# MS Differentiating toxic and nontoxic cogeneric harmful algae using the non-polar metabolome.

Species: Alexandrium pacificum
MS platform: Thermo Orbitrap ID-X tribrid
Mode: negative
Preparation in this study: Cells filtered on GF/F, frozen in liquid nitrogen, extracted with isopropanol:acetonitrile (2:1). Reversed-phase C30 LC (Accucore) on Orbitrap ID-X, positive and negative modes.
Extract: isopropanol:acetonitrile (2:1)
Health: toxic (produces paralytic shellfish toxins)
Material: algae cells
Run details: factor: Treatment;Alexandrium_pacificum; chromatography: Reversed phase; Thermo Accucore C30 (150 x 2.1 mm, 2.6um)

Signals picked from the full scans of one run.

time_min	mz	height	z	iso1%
3.76	693.471	4.5e5	1	35
3.76	733.635	1.7e5	-	-
3.76	1139.621	1.6e5	-	-
3.76	647.562	1.4e5	-	-
3.76	902.637	1.4e5	1	59
3.77	521.495	8.3e5	-	-
3.77	709.526	5.5e5	-	-
3.77	481.427	4.9e5	-	-
3.77	748.498	3.8e5	1	53
3.77	906.631	3.2e5	1	58
3.77	765.516	2.8e5	-	-
3.77	670.482	2.3e5	-	-
3.77	663.593	2.2e5	-	-
3.77	815.532	2.1e5	1	64
3.77	694.607	2.1e5	-	-
3.77	723.542	2.1e5	-	-
3.77	649.516	2.0e5	1	65
3.77	637.577	2.0e5	1	49
3.77	735.651	1.5e5	-	-
3.77	593.551	1.4e5	-	-
3.78	698.469	8.3e5	-	-
3.78	879.595	7.3e5	1	52
3.78	607.567	6.2e5	1	49
3.78	707.510	3.5e5	1	41
3.78	453.432	3.4e5	1	29
3.78	634.505	3.4e5	1	47
3.78	647.433	2.8e5	-	-
3.78	831.331	2.7e5	-	-
3.78	776.545	2.7e5	1	55
3.78	859.667	2.7e5	1	47
3.78	707.487	2.5e5	-	-
3.78	677.572	2.4e5	-	-
3.78	916.535	2.2e5	1	68
3.78	495.443	2.2e5	-	-
3.78	721.635	1.9e5	-	-
3.79	749.515	1.9e5	-	-
3.80	912.582	7.4e5	1	56
3.80	1455.056	4.0e5	1	105
3.81	784.574	2.4e5	-	-
3.82	834.567	8.1e5	1	52
3.82	1897.246	1.6e5	1	86
3.82	914.589	1.5e5	-	-
3.83	1519.089	2.4e5	-	-
3.85	836.564	2.6e5	1	64
3.86	1607.172	6.4e5	1	96
3.86	746.506	4.5e5	1	44
3.86	1520.092	2.8e5	1	54
3.86	1544.161	2.1e5	1	100
3.86	785.577	1.6e5	1	25
3.87	716.487	2.6e5	-	-
3.87	784.558	1.5e5	1	37
3.88	846.529	3.9e5	1	42
3.88	730.503	1.5e5	1	67
3.89	727.516	3.6e5	1	54
3.89	776.517	2.0e5	-	-
3.89	997.519	2.0e5	1	65
3.89	623.466	1.9e5	-	-
3.89	586.480	1.7e5	-	-
3.89	899.605	1.5e5	1	72
3.90	870.610	7.3e5	1	60
3.90	551.470	2.8e5	1	35
3.90	552.509	2.6e5	-	-
3.90	802.561	2.3e5	1	49
3.90	861.548	1.4e5	-	-
3.91	649.468	8.7e5	1	43
3.91	972.627	5.0e5	1	53
3.91	521.459	4.8e5	1	40
3.91	738.532	4.4e5	1	44
3.91	551.506	4.3e5	-	-
3.91	587.486	2.7e5	1	47
3.91	717.474	2.5e5	1	50
3.91	857.651	2.0e5	1	54
3.91	653.511	1.4e5	-	-
3.92	481.427	5.9e5	1	30
3.92	893.575	5.3e5	1	79
3.92	635.562	5.0e5	1	44
3.92	649.577	4.9e5	-	-
3.92	605.551	3.5e5	1	34
3.92	693.604	3.5e5	-	-
3.92	621.546	3.4e5	1	41
3.92	700.477	3.4e5	1	64
3.92	825.531	2.6e5	1	48
3.92	695.445	2.5e5	1	72
3.92	875.562	2.3e5	1	52
3.92	585.328	2.0e5	-	-
3.92	707.619	2.0e5	-	-
3.92	607.530	1.9e5	1	53
3.92	577.520	1.9e5	1	46
3.92	691.588	1.9e5	1	38
3.92	595.530	1.8e5	-	-
3.92	784.514	1.8e5	-	-
3.92	649.614	1.7e5	-	-
3.92	523.511	1.7e5	-	-
3.92	591.535	1.6e5	-	-
3.93	623.562	9.0e5	1	40
3.93	772.558	4.9e5	1	39
3.93	819.451	2.9e5	1	61
3.93	746.467	2.7e5	1	32
3.93	451.416	2.7e5	-	-
3.93	736.493	2.7e5	1	43
3.93	622.460	2.6e5	-	-
3.93	761.480	2.1e5	-	-
3.93	439.416	2.1e5	1	42
3.93	453.432	2.0e5	-	-
3.93	566.523	1.9e5	-	-
3.93	609.546	1.8e5	1	51
3.93	579.499	1.7e5	-	-
3.93	695.619	1.7e5	-	-
3.93	651.557	1.7e5	1	49
3.93	709.599	1.6e5	-	-
3.93	638.500	5.8e5	1	43
3.93	1203.955	3.2e5	1	98
3.93	674.476	3.1e5	-	-
3.93	679.588	2.8e5	1	48
3.93	1276.938	2.2e5	1	117
3.93	807.519	2.0e5	1	48
3.93	1476.007	1.6e5	-	-
3.93	1615.129	1.5e5	1	130
3.93	783.527	1.4e5	-	-
3.94	871.558	3.0e5	1	48
3.94	469.402	2.3e5	-	-
3.94	705.604	1.5e5	-	-
3.95	1433.001	3.4e5	1	96
3.95	1632.070	3.0e5	1	126
3.95	684.449	2.0e5	-	-
3.96	883.519	6.4e5	1	53
3.96	862.626	4.3e5	1	62
3.96	996.658	4.0e5	1	85
3.96	231.932	1.9e5	-	-
3.96	1129.914	1.8e5	1	106
3.97	1040.901	7.7e5	1	62
3.97	705.531	3.5e5	-	-
3.97	772.513	2.7e5	-	-
3.97	1107.318	2.3e5	1	45
3.97	861.683	1.7e5	1	64
3.98	745.541	4.7e5	1	47
3.98	1239.971	3.8e5	1	69
3.98	635.537	2.8e5	1	41
3.98	786.529	2.1e5	1	49
3.98	697.526	1.7e5	1	53
3.98	1567.093	1.7e5	1	90
3.98	1001.565	1.5e5	-	-
3.99	1066.917	5.6e5	1	77
3.99	771.518	4.3e5	1	30
3.99	790.561	3.8e5	1	46
3.99	597.452	3.0e5	1	53
3.99	685.311	2.8e5	-	-
3.99	883.849	2.2e5	1	58
3.99	750.552	2.0e5	1	56
3.99	864.546	1.9e5	1	68
3.99	815.641	1.6e5	1	62
4.00	459.409	9.9e5	1	24
4.00	909.579	8.7e5	1	60
4.00	583.414	8.1e5	1	25
4.00	501.396	6.2e5	1	32
4.00	967.508	6.1e5	1	66
4.00	712.492	5.7e5	1	36
4.00	383.353	5.6e5	1	36
4.00	651.484	4.4e5	1	53
4.00	807.793	3.1e5	1	66
4.00	661.577	2.0e5	-	-
4.00	700.516	1.9e5	-	-
4.00	981.487	1.8e5	1	96
4.00	706.535	1.7e5	-	-
4.00	763.646	1.5e5	1	48
4.00	694.607	1.5e5	-	-
4.01	725.481	8.4e5	1	46
4.01	1054.917	6.6e5	1	83
4.01	699.465	5.9e5	1	48
4.01	835.569	4.9e5	1	48
4.01	679.526	4.8e5	1	28
4.01	1173.714	4.6e5	1	78
4.01	681.473	3.4e5	1	48
4.01	1105.913	3.4e5	1	93
4.01	724.483	3.4e5	-	-
4.01	700.492	2.8e5	-	-
4.01	1079.898	2.0e5	1	66
4.01	803.544	1.6e5	-	-
4.01	535.511	1.6e5	-	-
4.01	159.975	1.6e5	-	-
4.01	537.426	1.6e5	-	-
4.01	486.428	1.5e5	-	-
4.02	648.453	5.3e5	-	-
4.02	1079.955	3.1e5	1	58
4.02	655.458	2.5e5	-	-
4.02	551.542	2.4e5	-	-
4.02	719.620	1.9e5	-	-
4.02	547.511	1.5e5	-	-
4.03	637.577	5.3e5	1	43
4.03	705.542	4.8e5	1	42
4.03	715.500	4.0e5	1	46
4.03	565.520	3.4e5	-	-
4.03	391.001	1.5e5	-	-
4.04	607.567	7.5e5	1	43
4.04	816.576	7.1e5	1	52
4.04	1026.254	5.7e5	1	57
4.04	1025.254	5.4e5	-	-
4.04	735.615	1.8e5	-	-
4.04	605.442	1.8e5	-	-
4.05	621.582	5.9e5	-	-
4.05	859.667	2.2e5	-	-
4.05	1217.955	1.7e5	1	45
4.05	1451.015	4.6e5	1	69
4.05	561.419	1.7e5	-	-
4.05	1596.126	1.5e5	-	-
4.05	969.524	1.4e5	1	70
4.06	1684.113	3.3e5	1	91
4.06	1616.112	1.8e5	1	106
4.07	797.516	6.1e5	1	28
4.07	1610.019	1.9e5	1	88
4.07	677.572	1.7e5	-	-
4.07	1030.523	1.6e5	1	97
4.07	893.439	1.6e5	-	-
4.08	1593.111	4.2e5	1	106
4.08	173.436	2.3e5	-	-
4.08	681.531	2.2e5	-	-
4.09	619.567	1.0e6	1	38
4.09	521.459	5.9e5	1	44
4.09	651.593	4.4e5	1	35
4.09	1155.930	3.6e5	1	80
4.09	653.500	3.6e5	1	34
4.09	465.432	3.2e5	-	-
4.09	1015.529	3.0e5	1	85
4.09	622.586	3.0e5	-	-
4.09	650.581	2.0e5	-	-
4.09	882.559	1.5e5	-	-
4.10	955.508	9.7e5	1	75
4.10	675.484	9.1e5	1	50
4.10	637.577	4.4e5	-	-
4.10	197.808	4.3e5	-	-
4.10	195.811	2.9e5	-	-
4.10	661.468	2.4e5	1	43
4.10	925.621	1.8e5	-	-
4.10	199.805	1.7e5	-	-
4.10	627.484	1.7e5	-	-
4.11	745.526	6.3e5	1	43
4.11	495.454	5.8e5	1	48
4.11	873.537	5.4e5	1	45
4.11	971.503	3.3e5	1	84
4.11	1213.903	2.7e5	1	80
4.11	1531.087	2.5e5	1	87
4.11	740.547	2.4e5	1	50
4.11	734.499	1.7e5	-	-
4.11	847.604	1.6e5	-	-
4.12	553.428	3.8e5	1	30
4.12	516.428	3.6e5	-	-
4.12	551.469	3.1e5	1	48
4.12	935.554	1.5e5	-	-
4.12	841.657	1.4e5	1	66
4.13	721.461	4.0e5	1	48
4.13	707.489	2.4e5	1	46
4.13	869.558	2.3e5	1	51
4.13	271.171	2.1e5	-	-
4.13	1445.974	1.6e5	-	-
4.14	586.484	7.9e5	1	39
4.14	751.496	3.1e5	-	-
4.14	760.522	2.8e5	-	-
4.14	827.547	2.3e5	1	73
4.14	623.598	1.8e5	-	-
4.14	723.662	1.5e5	-	-
4.15	825.546	5.0e5	-	-
4.15	1571.054	2.5e5	1	127
4.15	721.635	2.5e5	-	-
4.15	817.657	2.4e5	1	61
4.15	1034.525	1.7e5	1	88
4.15	1509.029	1.7e5	1	84
4.16	776.532	2.7e5	1	70
4.16	887.518	2.4e5	1	67
4.16	1600.079	2.3e5	1	89
4.16	622.460	2.0e5	1	38
4.16	703.625	1.8e5	-	-
4.16	700.516	1.4e5	-	-
4.16	647.508	7.4e5	-	-
4.16	702.531	5.4e5	1	39
4.16	299.099	3.9e5	-	-
4.16	999.535	3.1e5	1	74
4.16	845.467	2.3e5	1	76
4.16	1597.069	2.3e5	1	96
4.16	760.522	2.3e5	-	-
4.17	858.610	5.8e5	1	58
4.17	788.524	5.7e5	1	52
4.17	890.525	4.1e5	1	54
4.17	762.508	3.4e5	1	54
4.17	797.558	2.4e5	-	-
4.17	812.509	2.4e5	1	72
4.17	599.433	1.8e5	1	50
4.19	847.558	4.7e5	1	63
4.20	870.593	3.7e5	1	49
4.20	662.477	3.4e5	1	32
4.20	699.464	3.2e5	1	39
4.20	861.560	2.3e5	1	50
4.20	714.493	1.5e5	1	52
4.20	341.004	1.5e5	-	-
4.20	798.561	1.4e5	-	-
4.21	838.569	3.9e5	1	62
4.21	673.449	2.7e5	1	54
4.21	758.519	2.3e5	-	-
4.21	804.509	1.9e5	-	-
4.22	816.576	4.9e5	1	44
4.22	734.467	4.4e5	1	37
4.22	700.484	3.7e5	-	-
4.22	878.562	1.8e5	-	-
4.22	637.480	1.6e5	-	-
4.22	355.019	1.5e5	-	-
4.23	610.460	5.3e5	1	44
4.23	495.443	5.0e5	-	-
4.23	657.473	3.3e5	1	36
4.23	505.427	2.3e5	-	-
4.23	601.468	2.1e5	-	-
4.23	425.400	1.9e5	-	-
4.23	649.468	1.8e5	1	55
4.23	455.014	1.6e5	-	-
4.23	725.500	1.5e5	-	-
4.24	779.604	4.5e5	1	49
4.24	767.532	3.5e5	1	50
4.24	771.518	3.4e5	1	47
4.24	743.532	2.6e5	1	69
4.24	758.579	2.2e5	1	57
4.24	815.641	2.1e5	1	59
4.24	1466.101	1.6e5	-	-
4.25	623.536	1.0e6	1	53
4.25	158.975	9.1e5	-	-
4.25	945.577	4.6e5	1	66
4.25	674.468	4.5e5	-	-
4.25	465.432	3.4e5	1	43
4.25	495.454	3.3e5	-	-
4.25	970.527	2.9e5	-	-
4.25	969.524	2.4e5	-	-
4.25	1189.903	2.1e5	1	61
4.25	593.515	1.9e5	1	53
4.25	271.171	1.6e5	-	-
4.25	703.506	1.5e5	-	-
4.25	841.599	1.5e5	1	61
4.26	697.460	6.5e5	1	50
4.26	535.474	5.8e5	1	32
4.26	760.513	4.8e5	1	51
4.26	787.514	4.1e5	-	-
4.26	631.458	4.0e5	-	-
4.26	1293.950	1.7e5	1	80
4.26	810.538	1.7e5	-	-
4.26	496.446	1.6e5	-	-
4.26	819.484	1.4e5	1	52
4.27	821.467	4.5e5	1	53
4.27	911.520	2.3e5	1	58
4.28	949.620	4.4e5	1	66
4.28	1251.943	1.9e5	1	91
4.28	1065.635	1.6e5	1	64
4.28	661.460	1.5e5	-	-
4.28	777.589	3.2e5	1	47
4.29	565.556	4.4e5	1	33
4.29	1121.334	3.5e5	1	43
4.29	633.582	3.2e5	1	51
4.29	760.522	2.8e5	-	-
4.29	627.484	2.6e5	-	-
4.29	227.181	2.2e5	-	-
4.29	1192.922	2.1e5	-	-
4.29	781.563	1.9e5	-	-
4.29	1397.974	1.9e5	1	66
4.29	383.353	1.9e5	-	-
4.29	971.662	1.8e5	1	78
4.29	1191.918	1.7e5	-	-
4.30	530.431	7.1e5	-	-
4.30	806.543	5.8e5	1	45
4.30	1333.001	5.3e5	1	84
4.30	1423.053	4.4e5	1	99
4.30	693.542	2.6e5	1	39
4.30	677.499	2.5e5	1	59
4.30	600.498	1.9e5	-	-
4.30	933.539	1.7e5	-	-
4.30	691.660	1.6e5	-	-
4.30	761.666	1.5e5	-	-
4.31	1624.161	2.2e5	1	50
4.31	689.645	1.7e5	-	-
4.32	830.592	3.1e5	1	57
4.32	1272.017	2.8e5	1	105
4.32	770.434	2.6e5	1	63
4.32	927.636	2.2e5	1	52
4.32	1261.020	2.0e5	1	54
4.32	665.609	1.9e5	-	-
4.32	607.530	1.7e5	-	-
4.33	467.448	3.1e5	1	37
4.33	735.651	2.6e5	-	-
4.33	197.808	2.1e5	-	-
4.33	705.640	2.1e5	-	-
4.33	1321.069	1.7e5	1	79
4.34	714.508	3.9e5	1	44
4.34	600.499	3.8e5	1	42
4.34	663.593	3.7e5	-	-
4.34	806.484	2.0e5	1	52
4.34	905.350	2.0e5	1	55
4.34	173.436	2.0e5	-	-
4.34	691.661	1.9e5	-	-
4.34	714.532	1.8e5	1	54
4.34	733.635	1.7e5	1	69
4.34	550.494	1.5e5	-	-
4.35	702.531	6.0e5	1	46
4.35	1241.934	5.5e5	1	87
4.35	823.558	3.0e5	1	50
4.35	521.470	2.9e5	-	-
4.35	1419.997	2.6e5	1	100
